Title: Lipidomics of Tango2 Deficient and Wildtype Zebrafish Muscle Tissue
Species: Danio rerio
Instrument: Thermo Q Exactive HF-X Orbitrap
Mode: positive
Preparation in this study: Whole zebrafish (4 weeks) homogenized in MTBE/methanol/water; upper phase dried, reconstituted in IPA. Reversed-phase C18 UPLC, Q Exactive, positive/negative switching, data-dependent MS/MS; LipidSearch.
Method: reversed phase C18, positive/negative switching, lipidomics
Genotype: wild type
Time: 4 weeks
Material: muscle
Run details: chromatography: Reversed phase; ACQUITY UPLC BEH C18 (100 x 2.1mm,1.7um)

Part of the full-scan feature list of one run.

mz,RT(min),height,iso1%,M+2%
1749.5874,15.37,1.0e7,114,-
1723.5768,15.37,8.9e6,-,-
649.5202,15.37,6.3e6,45,-
1765.6020,15.37,6.2e6,-,-
1697.5503,15.37,6.0e6,-,-
987.8349,15.37,5.4e6,88,-
705.5825,15.37,5.3e6,-,-
1729.5345,15.37,5.1e6,-,-
1802.6129,15.37,5.0e6,-,-
1660.5054,15.37,4.2e6,144,-
881.8087,15.37,3.9e6,-,-
327.2894,15.37,3.4e6,-,-
665.6556,15.37,3.0e6,-,-
659.5972,15.39,4.1e7,51,-
1030.8796,15.39,2.1e7,82,-
961.8173,15.39,1.4e7,-,-
1739.5900,15.39,9.2e6,-,-
983.8057,15.39,8.5e6,56,-
1713.5708,15.39,7.5e6,52,-
1775.6025,15.39,5.9e6,146,-
1687.5524,15.39,5.2e6,-,-
1756.5477,15.39,4.1e6,-,-
934.8772,15.39,4.0e6,-,-
922.8372,15.39,2.9e6,-,-
1753.5881,15.39,2.8e6,-,-
1280.3506,15.39,2.6e6,-,-
537.4881,15.41,4.5e7,42,10
937.8204,15.41,2.5e7,-,-
959.8026,15.41,2.1e7,54,-
845.7463,15.41,9.5e6,-,-
623.5605,15.41,8.3e6,-,-
859.7181,15.41,7.5e6,-,-
679.5660,15.41,4.0e6,-,-
852.7145,15.41,3.0e6,-,-
841.7249,15.41,2.9e6,-,-
911.7468,15.44,2.9e7,64,25
597.4879,15.44,2.4e7,-,-
946.8385,15.44,1.7e7,57,22
651.5353,15.44,1.2e7,48,-
877.7301,15.44,1.1e7,60,-
